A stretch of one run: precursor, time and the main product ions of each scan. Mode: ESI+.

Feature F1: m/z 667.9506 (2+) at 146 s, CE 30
[667.9506, 999]
[184.0731, 920]
[1151.7347, 275]
[1152.7469, 143]
[476.3126, 134]
[517.3569, 131]
[385.2704, 122]
[868.5474, 103]
[202.1072, 88]
[166.1591, 74]
[576.3709, 64]
[485.2871, 61]
[476.8210, 60]
[184.1703, 59]
[517.8557, 57]
[375.7679, 54]
[284.1864, 52]
[302.1961, 44]
[869.5704, 44]
[850.5473, 42]
[951.6332, 41]
[285.1805, 40]

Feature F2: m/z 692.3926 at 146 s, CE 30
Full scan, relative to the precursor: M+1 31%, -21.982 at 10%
[184.0731, 999]
[692.3939, 48]

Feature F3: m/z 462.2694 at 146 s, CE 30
[88.1120, 999]
[185.1300, 720]
[380.2177, 682]
[102.0912, 677]
[113.0586, 627]
[144.9248, 620]
[230.7396, 600]
[119.0858, 569]
[57.9890, 517]
[239.9561, 507]

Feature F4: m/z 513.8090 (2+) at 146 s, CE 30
[216.1228, 999]
[246.1333, 860]
[513.8094, 707]
[123.1167, 585]
[284.6832, 534]
[391.7454, 503]
[202.1080, 445]
[406.7480, 400]
[285.1853, 268]
[699.4061, 266]
[485.2862, 241]
[291.1939, 198]
[729.4127, 195]
[392.2467, 172]
[284.1872, 152]
[407.2505, 131]
[328.2059, 114]
[120.3306, 107]
[110.0754, 104]
[446.2514, 100]
[397.8772, 91]

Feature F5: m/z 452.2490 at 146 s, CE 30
[89.0595, 999]
[311.2564, 939]
[99.0440, 706]
[325.2271, 644]

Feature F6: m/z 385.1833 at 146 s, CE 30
[109.0653, 999]
[88.1119, 990]
[97.0647, 955]
[363.7690, 803]
[327.1508, 782]
[154.0782, 751]
[280.8875, 739]

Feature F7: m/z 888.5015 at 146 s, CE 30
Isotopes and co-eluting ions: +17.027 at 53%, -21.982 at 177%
[184.0733, 999]
[104.1069, 43]

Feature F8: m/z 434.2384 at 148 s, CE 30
[88.1120, 999]
[382.9449, 567]
[97.0645, 563]
[137.0969, 447]

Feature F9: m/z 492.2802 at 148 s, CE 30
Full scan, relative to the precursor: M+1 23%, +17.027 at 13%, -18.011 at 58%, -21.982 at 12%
[363.1706, 999]
[337.2746, 793]
[123.0807, 525]
[123.1167, 450]
[59.0603, 441]
[240.9306, 387]

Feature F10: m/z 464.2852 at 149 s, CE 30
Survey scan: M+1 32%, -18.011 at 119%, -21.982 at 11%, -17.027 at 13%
[88.1120, 999]
[97.0657, 641]
[101.0592, 636]
[312.3045, 587]
[72.0194, 576]

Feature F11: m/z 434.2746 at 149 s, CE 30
[88.1121, 999]
[99.0439, 763]
[157.0661, 530]
[97.0983, 520]
[74.0964, 491]

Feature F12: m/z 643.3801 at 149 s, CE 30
[184.0733, 999]
[185.0769, 109]
[216.1254, 56]
[123.1170, 56]
[438.1394, 53]
[250.7777, 44]
[297.0792, 44]

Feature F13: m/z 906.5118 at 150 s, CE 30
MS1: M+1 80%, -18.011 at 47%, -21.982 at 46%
[184.0731, 999]

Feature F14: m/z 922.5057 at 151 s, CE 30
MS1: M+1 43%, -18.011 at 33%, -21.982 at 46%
[184.0732, 999]

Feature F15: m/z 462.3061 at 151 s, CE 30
[419.2200, 999]
[88.1118, 507]
[97.0646, 415]
[123.0795, 400]
[331.2170, 376]

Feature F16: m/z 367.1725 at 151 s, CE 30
[85.1011, 999]
[71.0856, 762]
[57.0698, 745]
[184.0736, 627]
[123.0802, 476]
[109.1013, 461]
[123.1165, 408]
[123.0419, 375]
[238.0253, 348]
[343.0060, 341]
[114.0878, 325]

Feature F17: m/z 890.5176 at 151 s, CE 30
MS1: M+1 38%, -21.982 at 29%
[184.0732, 999]

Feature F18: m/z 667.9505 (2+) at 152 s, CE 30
[184.0730, 999]
[667.9514, 604]
[1151.7325, 167]
[1152.7374, 88]
[517.3597, 77]
[517.8622, 68]
[868.5621, 65]
[375.7694, 55]
[202.1076, 53]
[385.2711, 50]
[476.3175, 43]
[184.1699, 38]
[376.2717, 32]
[196.3419, 31]

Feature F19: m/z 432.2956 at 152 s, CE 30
[119.0856, 999]
[88.1119, 966]
[135.0806, 543]
[76.0079, 284]
[113.0597, 261]

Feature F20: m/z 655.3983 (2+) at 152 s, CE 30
[184.0731, 999]
[655.3985, 267]
[216.1232, 168]
[184.0932, 66]
[184.1693, 62]
[202.1071, 59]
[447.7897, 54]
[1192.1418, 46]
[548.8388, 42]
[731.9712, 40]
[361.6775, 39]
[406.7489, 39]
[525.2938, 38]
[164.1779, 37]
[147.8085, 35]
[198.9613, 34]

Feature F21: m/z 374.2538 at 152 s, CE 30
[88.1119, 999]
[184.0722, 555]
[225.3829, 511]
[94.9084, 497]
[77.3354, 490]
[112.7429, 488]
[134.2287, 466]

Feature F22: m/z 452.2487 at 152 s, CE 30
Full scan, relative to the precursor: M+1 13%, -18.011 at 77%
[89.0594, 999]
[88.1119, 675]
[133.0867, 610]
[375.4324, 600]
[154.8287, 559]
[68.0122, 514]

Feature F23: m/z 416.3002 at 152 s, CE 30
[119.0855, 999]
[88.1120, 736]
[120.0883, 559]
[184.8932, 251]

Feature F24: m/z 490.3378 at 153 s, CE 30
[88.1119, 999]
[314.5291, 347]
[66.6648, 337]
[98.6959, 333]
[121.4989, 299]
[269.3649, 290]

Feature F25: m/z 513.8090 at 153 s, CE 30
[88.1115, 999]
[59.0604, 885]
[416.6644, 750]

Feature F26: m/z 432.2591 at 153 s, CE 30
[88.1117, 999]
[119.0855, 744]
[135.0801, 253]
[109.0643, 246]

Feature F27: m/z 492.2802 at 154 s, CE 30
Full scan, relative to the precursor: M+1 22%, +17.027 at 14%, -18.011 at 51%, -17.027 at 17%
[88.1117, 999]
[99.0441, 775]
[97.0642, 734]
[59.0603, 550]
[53.0212, 495]
[123.0804, 493]
[115.0755, 484]
[222.2638, 482]

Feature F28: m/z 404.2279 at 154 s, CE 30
[88.1118, 999]
[97.0646, 667]
[99.0441, 395]
[294.1353, 375]
[121.1011, 324]
[249.7969, 306]
[57.9439, 287]

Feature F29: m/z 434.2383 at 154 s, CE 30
[88.1121, 999]
[59.0600, 464]
[99.0436, 397]
[111.0815, 395]
[123.0803, 384]

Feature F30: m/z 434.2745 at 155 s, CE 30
[88.1121, 999]
[109.0652, 558]
[99.0441, 401]
[52.0131, 381]

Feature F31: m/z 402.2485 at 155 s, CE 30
[88.1120, 999]
[123.0811, 612]
[139.1124, 518]
[157.0595, 456]
[106.9905, 419]
[184.0760, 375]

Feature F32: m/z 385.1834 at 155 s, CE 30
[88.1121, 999]
[109.1006, 958]
[55.0035, 815]
[123.0800, 774]
[95.1225, 759]
[170.9319, 745]

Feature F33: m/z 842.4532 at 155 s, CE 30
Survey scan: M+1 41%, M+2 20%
[184.0733, 999]
[225.1118, 452]
[99.0804, 162]
[171.1021, 156]
[395.2101, 123]
[341.1962, 112]
[155.1073, 84]
[777.3440, 59]
[243.1250, 51]
[104.1070, 47]
[225.1336, 46]
[118.8476, 43]

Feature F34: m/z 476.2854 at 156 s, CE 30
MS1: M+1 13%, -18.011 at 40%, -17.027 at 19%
[88.1119, 999]
[97.0650, 945]
[59.0604, 856]
[111.0803, 702]
[72.9339, 634]

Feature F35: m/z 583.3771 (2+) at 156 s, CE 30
[583.3774, 999]
[216.1228, 628]
[476.3172, 283]
[123.1167, 249]
[982.5851, 200]
[202.1072, 177]
[375.7661, 172]
[334.7258, 139]
[485.2842, 135]
[868.5510, 133]
[284.1838, 129]
[983.5868, 119]
[476.8178, 115]
[432.7844, 101]
[385.2705, 76]
[285.1836, 74]
[869.5607, 73]
[298.2007, 70]
[499.3045, 68]
[585.3759, 64]
[159.0654, 58]
[376.2690, 57]

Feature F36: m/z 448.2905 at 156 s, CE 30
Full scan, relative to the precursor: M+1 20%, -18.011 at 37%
[88.1118, 999]
[86.9699, 212]
[123.0816, 206]
[152.0797, 201]
[87.9002, 197]
[118.8877, 191]

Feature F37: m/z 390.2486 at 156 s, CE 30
[202.1071, 999]
[88.1120, 929]
[149.0229, 818]
[123.0800, 797]
[140.0234, 614]
[216.1243, 608]
[340.2238, 503]

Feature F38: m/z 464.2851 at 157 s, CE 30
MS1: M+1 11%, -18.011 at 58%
[88.1122, 999]
[92.9370, 880]
[97.0647, 875]
[117.9962, 871]
[357.2957, 862]
[112.8977, 746]
[375.2765, 741]

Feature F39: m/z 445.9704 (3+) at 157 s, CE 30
[445.9718, 999]
[334.7266, 745]
[585.3771, 501]
[202.1073, 426]
[576.3697, 335]
[285.1875, 308]
[335.2301, 308]
[485.2860, 246]
[234.1785, 244]
[576.8735, 229]
[412.2756, 215]
[284.1856, 215]
[586.3795, 207]
[628.4196, 198]
[284.6825, 187]
[186.9824, 128]
[345.2446, 128]
[567.3520, 120]
[1221.9083, 118]
[165.3657, 115]

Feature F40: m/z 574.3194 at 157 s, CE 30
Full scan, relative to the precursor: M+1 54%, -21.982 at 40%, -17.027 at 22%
[119.0852, 999]
[202.1064, 103]
[140.1434, 102]
[162.1760, 95]

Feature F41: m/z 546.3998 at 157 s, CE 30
[184.0732, 999]
[119.0857, 43]
[133.0859, 34]
[89.0596, 31]

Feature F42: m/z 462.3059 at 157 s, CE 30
[99.0436, 999]
[88.1120, 954]
[123.1168, 879]
[102.0912, 850]
[419.2173, 680]
[334.7263, 581]

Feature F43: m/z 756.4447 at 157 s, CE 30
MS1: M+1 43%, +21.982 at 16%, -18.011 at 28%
[184.0732, 999]
[756.4440, 56]
[86.0960, 46]

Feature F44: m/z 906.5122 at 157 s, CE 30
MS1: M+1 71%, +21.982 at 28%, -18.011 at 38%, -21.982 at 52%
[184.0732, 999]
[185.0771, 34]
[124.9994, 32]

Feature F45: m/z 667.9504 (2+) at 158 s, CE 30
[667.9507, 999]
[184.0732, 232]
[517.3564, 219]
[1151.7313, 213]
[184.1693, 207]
[476.3170, 147]
[517.8571, 143]
[868.5542, 132]
[1152.7379, 118]
[385.2711, 97]
[202.1070, 78]
[617.9031, 71]
[476.8197, 65]
[375.7682, 58]
[869.5592, 57]
[485.2841, 56]
[285.1824, 43]
[302.1963, 42]
[166.1587, 41]
[768.4677, 39]
[284.1848, 38]
[567.3646, 36]

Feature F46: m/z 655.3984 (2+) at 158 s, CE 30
[655.4006, 999]
[216.1227, 460]
[548.3347, 335]
[184.0733, 287]
[184.1701, 260]
[202.1075, 153]
[356.7064, 147]
[1012.5862, 138]
[360.1667, 132]
[334.7279, 128]
[505.3022, 118]
[605.3514, 107]
[1013.6077, 106]
[298.2020, 103]
[285.1823, 93]
[406.7475, 86]
[868.5447, 85]
[375.7675, 84]
[476.3185, 81]
[397.7448, 78]
[346.1479, 77]
[498.2909, 74]

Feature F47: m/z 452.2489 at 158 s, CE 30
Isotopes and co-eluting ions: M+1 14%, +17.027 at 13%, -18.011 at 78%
[89.0598, 999]
[88.1121, 420]
[56.7385, 396]
[72.7574, 391]
[258.3166, 359]
[90.6366, 351]
[73.4075, 326]

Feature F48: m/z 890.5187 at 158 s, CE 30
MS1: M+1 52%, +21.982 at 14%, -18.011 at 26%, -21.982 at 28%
[184.0732, 999]
[890.5260, 39]

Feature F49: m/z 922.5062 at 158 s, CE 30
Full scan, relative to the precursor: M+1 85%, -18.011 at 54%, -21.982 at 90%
[184.0732, 999]
[125.0000, 39]

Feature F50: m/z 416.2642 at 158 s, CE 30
[119.0850, 999]
[88.1120, 942]
[120.0893, 661]

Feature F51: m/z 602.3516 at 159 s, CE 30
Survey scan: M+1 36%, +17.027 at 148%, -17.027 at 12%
[119.0853, 999]
[419.2756, 127]
[133.0642, 91]
[96.8392, 66]
[82.4941, 59]
[94.5270, 54]

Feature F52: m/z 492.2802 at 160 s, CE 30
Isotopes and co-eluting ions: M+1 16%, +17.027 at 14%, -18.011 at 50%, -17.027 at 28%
[88.1121, 999]
[99.0445, 559]
[379.0353, 534]
[204.1263, 483]
[314.2821, 473]
[135.9768, 473]
[299.2592, 455]

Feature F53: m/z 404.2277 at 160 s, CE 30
[88.1117, 999]
[99.0439, 623]
[59.0602, 570]
[59.9369, 466]
[198.2361, 404]

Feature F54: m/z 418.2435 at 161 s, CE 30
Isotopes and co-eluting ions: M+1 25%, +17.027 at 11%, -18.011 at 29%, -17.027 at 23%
[88.1119, 999]
[137.0961, 596]
[99.0439, 561]
[405.9590, 538]
[102.1268, 508]

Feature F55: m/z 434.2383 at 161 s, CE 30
[88.1120, 999]
[99.0445, 799]
[73.1965, 753]
[153.6888, 699]
[178.6317, 683]
[184.0729, 668]
[50.5959, 649]
[58.4443, 637]

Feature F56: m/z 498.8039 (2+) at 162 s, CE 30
[216.1227, 999]
[391.7449, 897]
[498.8064, 671]
[123.1169, 479]
[392.2427, 303]
[202.1079, 279]
[485.2844, 206]
[284.6841, 188]
[578.5267, 171]
[149.9726, 170]
[149.0234, 163]
[491.8502, 163]
[272.7883, 162]

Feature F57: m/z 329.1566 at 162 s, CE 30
[187.1114, 999]
[123.0411, 525]
[255.1178, 505]
[91.0994, 473]

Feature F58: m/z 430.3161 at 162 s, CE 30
[88.1120, 999]
[430.3192, 608]
[288.0121, 322]
[383.2278, 295]
[120.0965, 259]

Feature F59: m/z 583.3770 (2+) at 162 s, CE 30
[583.3770, 999]
[216.1228, 591]
[476.3167, 279]
[982.5836, 255]
[123.1166, 254]
[375.7667, 193]
[868.5518, 188]
[202.1072, 184]
[334.7277, 140]
[485.2851, 134]
[476.8181, 130]
[983.5860, 115]
[284.1855, 113]
[298.2010, 85]
[432.7820, 83]
[585.3737, 82]
[869.5562, 74]
[567.3640, 74]
[285.1820, 71]
[768.4609, 69]
[376.2689, 62]
[166.1587, 58]

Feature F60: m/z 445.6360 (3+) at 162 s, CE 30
[445.6370, 999]
[334.7279, 949]
[585.3750, 517]
[335.2285, 441]
[202.1077, 404]
[576.3697, 340]
[284.6832, 332]
[234.1779, 324]
[412.2740, 232]
[284.1872, 228]
[184.1690, 189]
[485.2838, 166]
[586.3792, 156]
[628.4173, 130]
[234.6804, 119]
[385.2711, 119]
[285.1827, 118]
[193.1390, 116]
[476.3201, 110]
[809.3796, 95]
[526.8279, 95]
[238.8726, 92]

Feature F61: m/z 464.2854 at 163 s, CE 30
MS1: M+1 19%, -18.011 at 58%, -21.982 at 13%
[66.1110, 999]
[113.0593, 997]
[254.2735, 978]
[100.8598, 953]
[55.7810, 919]
[127.2036, 878]
[88.5752, 863]

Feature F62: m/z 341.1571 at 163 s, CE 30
[341.1529, 999]
[123.0805, 873]
[326.0025, 831]
[160.9849, 694]
[65.0415, 640]

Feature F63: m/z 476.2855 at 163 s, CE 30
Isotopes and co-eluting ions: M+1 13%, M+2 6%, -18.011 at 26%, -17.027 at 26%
[88.1119, 999]
[123.0795, 868]
[102.1273, 832]
[346.4194, 737]
[204.8742, 631]

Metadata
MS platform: Thermo Orbitrap ID-X Tribrid
Method: positive mode lipidomics, C18
Run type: pooled QC
Sample: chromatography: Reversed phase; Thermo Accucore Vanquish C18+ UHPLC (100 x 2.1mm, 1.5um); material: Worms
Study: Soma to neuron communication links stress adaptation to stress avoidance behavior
